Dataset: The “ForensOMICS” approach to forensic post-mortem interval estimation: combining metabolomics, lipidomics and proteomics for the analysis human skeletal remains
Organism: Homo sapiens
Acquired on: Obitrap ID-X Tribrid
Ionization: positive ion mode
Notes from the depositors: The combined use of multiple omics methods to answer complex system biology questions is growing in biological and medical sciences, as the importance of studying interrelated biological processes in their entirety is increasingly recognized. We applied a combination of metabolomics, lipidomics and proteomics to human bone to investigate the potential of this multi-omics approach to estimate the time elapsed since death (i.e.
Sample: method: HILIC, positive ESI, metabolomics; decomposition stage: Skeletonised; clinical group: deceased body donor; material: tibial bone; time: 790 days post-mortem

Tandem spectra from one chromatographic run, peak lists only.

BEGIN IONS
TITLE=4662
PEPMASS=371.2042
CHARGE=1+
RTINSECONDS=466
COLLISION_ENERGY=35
70.0648 76
77.9546 12
101.0596 19
371.2034 100
END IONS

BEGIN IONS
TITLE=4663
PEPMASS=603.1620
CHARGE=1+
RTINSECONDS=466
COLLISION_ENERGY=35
76.9233 8
83.1007 8
84.0137 9
174.9547 8
186.0744 9
235.0056 10
235.7458 10
241.9852 17
243.9806 9
246.0079 57
272.0705 9
297.0524 14
349.0346 17
510.9033 10
573.1504 100
END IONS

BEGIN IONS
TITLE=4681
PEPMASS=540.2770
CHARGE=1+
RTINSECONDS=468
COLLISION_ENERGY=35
86.0617 47
89.0597 88
133.0857 52
148.9358 50
199.0708 100
270.1079 64
296.1231 55
327.2013 67
352.2795 48
367.1984 67
369.1769 48
452.2140 88
474.8883 50
496.4144 45
507.8599 46
END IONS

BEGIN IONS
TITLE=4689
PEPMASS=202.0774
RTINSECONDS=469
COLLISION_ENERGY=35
69.0699 4
72.1042 3
86.0960 7
100.9165 4
102.0909 5
202.0771 100
END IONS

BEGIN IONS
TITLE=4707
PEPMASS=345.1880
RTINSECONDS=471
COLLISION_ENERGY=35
70.0648 32
73.9405 14
129.0624 15
154.8591 13
172.1077 45
310.1508 21
345.1876 100
END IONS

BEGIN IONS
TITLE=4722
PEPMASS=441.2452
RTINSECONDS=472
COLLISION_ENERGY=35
88.9008 31
128.0701 100
176.1472 28
185.1284 28
269.1131 40
286.9293 29
END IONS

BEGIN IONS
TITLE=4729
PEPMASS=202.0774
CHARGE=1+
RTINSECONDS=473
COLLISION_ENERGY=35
55.0454 4
80.0248 3
82.0007 3
102.0909 4
109.8541 4
127.1204 3
182.9556 3
202.0772 100
END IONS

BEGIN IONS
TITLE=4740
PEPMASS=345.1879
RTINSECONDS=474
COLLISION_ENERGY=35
70.0648 34
92.0689 28
98.9789 23
110.9191 27
161.9219 24
172.1075 56
178.0751 23
213.7882 29
246.2151 26
278.0743 27
345.1880 100
END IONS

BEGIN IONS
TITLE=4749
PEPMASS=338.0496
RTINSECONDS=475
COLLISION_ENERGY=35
69.5582 7
110.2030 6
141.0505 7
173.4608 100
END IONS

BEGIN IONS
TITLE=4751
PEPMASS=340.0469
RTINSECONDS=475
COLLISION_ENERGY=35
77.9645 88
100.8755 83
135.1347 100
224.9839 89
254.9946 83
END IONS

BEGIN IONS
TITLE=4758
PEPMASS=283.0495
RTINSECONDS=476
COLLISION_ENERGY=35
64.0882 13
75.1372 12
75.6610 13
86.6903 14
89.0593 44
94.3765 14
135.4515 16
143.2375 16
173.4522 28
173.4612 100
178.5127 16
END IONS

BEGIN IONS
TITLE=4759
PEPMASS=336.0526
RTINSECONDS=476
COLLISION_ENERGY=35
75.0416 66
132.9297 71
140.9809 70
186.2141 81
188.0697 100
237.2318 71
255.0367 71
END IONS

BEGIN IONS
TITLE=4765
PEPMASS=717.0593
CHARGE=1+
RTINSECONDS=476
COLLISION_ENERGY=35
120.0920 8
124.8398 8
177.0442 22
179.0414 40
181.0380 22
231.0055 8
283.0511 11
285.0486 58
287.0458 100
289.0429 42
340.0498 29
342.0454 19
526.2933 8
END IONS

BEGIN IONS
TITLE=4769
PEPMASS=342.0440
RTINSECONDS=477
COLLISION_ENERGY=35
60.0241 33
63.3456 36
74.3401 44
75.3394 38
82.2844 39
84.2103 45
89.1976 41
99.5304 34
102.7631 38
125.0528 40
173.4599 100
203.0797 35
266.6404 38
317.5591 40
END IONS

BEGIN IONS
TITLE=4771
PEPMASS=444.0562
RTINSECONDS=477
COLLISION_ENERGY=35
86.0961 100
103.1355 26
168.1842 30
308.1108 33
END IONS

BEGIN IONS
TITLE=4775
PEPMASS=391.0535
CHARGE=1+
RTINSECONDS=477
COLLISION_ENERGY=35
71.0366 51
91.9900 37
116.8880 37
118.8813 40
149.0227 100
240.0154 41
315.7121 42
317.1270 39
358.3455 39
376.8420 42
END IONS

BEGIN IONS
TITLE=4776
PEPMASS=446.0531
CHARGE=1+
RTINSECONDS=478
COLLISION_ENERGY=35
77.1132 12
78.4729 12
78.4935 12
79.3493 12
134.6840 12
160.5928 12
173.4564 100
173.4657 32
269.2759 13
298.3726 13
415.0375 12
END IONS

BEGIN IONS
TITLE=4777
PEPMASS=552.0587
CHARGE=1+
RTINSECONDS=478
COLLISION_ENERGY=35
89.0593 57
90.9380 31
95.9322 30
110.0058 31
133.0865 35
177.0971 32
179.0392 44
285.0462 100
336.1418 36
347.9120 36
391.8993 35
END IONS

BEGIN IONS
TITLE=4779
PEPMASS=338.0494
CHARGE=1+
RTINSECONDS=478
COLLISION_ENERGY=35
68.0164 94
118.0692 87
177.9897 98
255.2120 100
END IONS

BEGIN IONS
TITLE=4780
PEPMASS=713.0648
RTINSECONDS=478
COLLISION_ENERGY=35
90.0607 5
105.8698 5
147.0143 5
149.9402 5
177.0443 34
179.0412 41
181.0380 11
232.0448 9
263.1443 5
283.0514 42
285.0484 100
287.0454 62
289.0420 9
303.7047 6
336.0544 8
338.0520 25
340.0493 20
558.6284 5
END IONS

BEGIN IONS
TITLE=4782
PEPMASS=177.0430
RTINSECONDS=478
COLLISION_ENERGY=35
74.0311 69
78.0118 72
94.8988 99
153.9366 100
END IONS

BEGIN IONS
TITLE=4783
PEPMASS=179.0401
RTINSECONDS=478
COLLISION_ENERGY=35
73.0282 92
127.0643 41
136.0211 100
164.0397 58
END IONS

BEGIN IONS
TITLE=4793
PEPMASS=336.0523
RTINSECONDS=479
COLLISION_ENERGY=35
87.8995 100
209.0385 87
213.2527 79
216.9997 90
249.8910 100
284.3248 86
END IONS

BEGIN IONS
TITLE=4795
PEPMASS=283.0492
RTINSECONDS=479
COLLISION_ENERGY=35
61.2853 44
61.9409 44
66.1055 46
72.3371 43
74.1678 43
80.5042 43
89.0594 100
107.8848 51
118.6346 40
147.3365 56
147.3557 91
147.3648 95
147.3734 71
147.3815 45
149.7401 49
173.4572 70
233.6742 55
234.6437 64
END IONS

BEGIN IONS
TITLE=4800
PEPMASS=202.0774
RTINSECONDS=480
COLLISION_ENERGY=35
100.0754 4
102.0911 4
129.9666 4
202.0771 100
END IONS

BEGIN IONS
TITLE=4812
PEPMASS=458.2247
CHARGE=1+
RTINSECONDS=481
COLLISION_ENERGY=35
70.0648 59
70.9389 43
79.8717 28
86.0960 100
242.2080 33
284.1589 37
349.0073 35
380.9489 34
END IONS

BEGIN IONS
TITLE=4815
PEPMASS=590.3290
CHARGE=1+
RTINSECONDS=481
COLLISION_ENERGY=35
120.0802 38
137.9872 13
171.0758 34
262.8739 13
446.2011 26
516.1130 13
590.3287 100
END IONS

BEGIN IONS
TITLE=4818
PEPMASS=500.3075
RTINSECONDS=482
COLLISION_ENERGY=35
70.0649 94
106.0666 28
117.0907 100
125.0703 36
128.0811 46
136.0756 30
136.9612 27
172.9442 33
175.1324 62
229.1541 60
231.1119 53
247.9206 28
275.1169 35
286.1757 62
337.1508 41
444.9985 30
END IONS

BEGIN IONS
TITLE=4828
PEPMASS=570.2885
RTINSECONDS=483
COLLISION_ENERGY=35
87.0920 21
105.8923 26
131.1461 23
136.8398 21
167.0808 49
189.1311 23
256.2456 23
281.1972 22
318.2364 28
365.1450 68
422.1663 100
440.1771 64
END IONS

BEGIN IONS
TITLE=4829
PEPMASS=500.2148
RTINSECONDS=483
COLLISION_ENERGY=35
86.0961 18
107.0487 15
117.0906 41
175.1321 30
231.1124 23
286.1753 16
288.3112 14
298.7745 14
337.1515 16
339.2518 17
387.1509 17
500.2130 100
END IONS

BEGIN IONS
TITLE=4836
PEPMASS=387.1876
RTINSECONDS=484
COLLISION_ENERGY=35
86.0597 47
86.0960 22
91.8651 4
189.0864 100
END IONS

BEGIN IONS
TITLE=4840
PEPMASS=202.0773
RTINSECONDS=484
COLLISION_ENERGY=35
55.0518 3
107.0897 3
187.9611 4
202.0772 100
END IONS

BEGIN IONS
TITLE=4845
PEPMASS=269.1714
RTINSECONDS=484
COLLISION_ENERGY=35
70.0650 49
93.0915 19
113.0219 22
119.0852 22
141.0656 36
189.1033 19
193.0967 38
200.1133 50
234.1337 22
240.2211 20
252.1443 35
269.1713 100
END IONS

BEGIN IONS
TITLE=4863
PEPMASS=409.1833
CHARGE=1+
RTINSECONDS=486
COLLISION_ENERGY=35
140.9059 6
176.1907 6
237.1739 7
239.1495 7
323.3095 8
331.1519 5
366.7293 6
409.1830 100
END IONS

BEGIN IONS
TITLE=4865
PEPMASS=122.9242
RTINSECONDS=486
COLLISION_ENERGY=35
56.5987 36
62.6972 40
70.8577 38
72.4603 41
75.2595 36
75.7203 37
76.3278 51
81.0444 100
86.4845 36
90.7089 37
105.0876 39
116.7906 37
END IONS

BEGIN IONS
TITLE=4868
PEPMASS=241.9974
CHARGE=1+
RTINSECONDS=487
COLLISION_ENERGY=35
86.0597 57
95.8981 41
129.1015 100
137.1403 37
175.9726 34
232.8376 40
END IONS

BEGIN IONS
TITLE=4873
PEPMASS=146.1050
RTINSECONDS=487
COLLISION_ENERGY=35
60.0553 14
86.0597 53
87.0630 100
129.0847 12
END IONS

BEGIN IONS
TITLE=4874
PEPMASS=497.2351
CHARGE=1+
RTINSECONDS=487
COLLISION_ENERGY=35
70.9118 5
77.0742 5
87.9651 4
115.9327 5
151.0396 5
197.9635 5
258.8750 5
334.0927 5
497.2354 100
END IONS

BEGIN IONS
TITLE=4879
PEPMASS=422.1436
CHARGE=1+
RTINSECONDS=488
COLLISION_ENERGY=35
127.1083 11
129.9404 11
141.8539 12
215.0411 11
240.8869 10
242.8908 12
291.7981 11
326.3715 12
392.2487 12
422.1432 100
END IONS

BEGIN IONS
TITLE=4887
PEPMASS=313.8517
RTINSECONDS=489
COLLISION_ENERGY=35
70.0648 46
75.2373 35
118.7012 36
122.9245 47
147.3365 38
147.3452 68
147.3536 67
147.3646 86
147.3731 40
173.4608 100
196.4051 38
END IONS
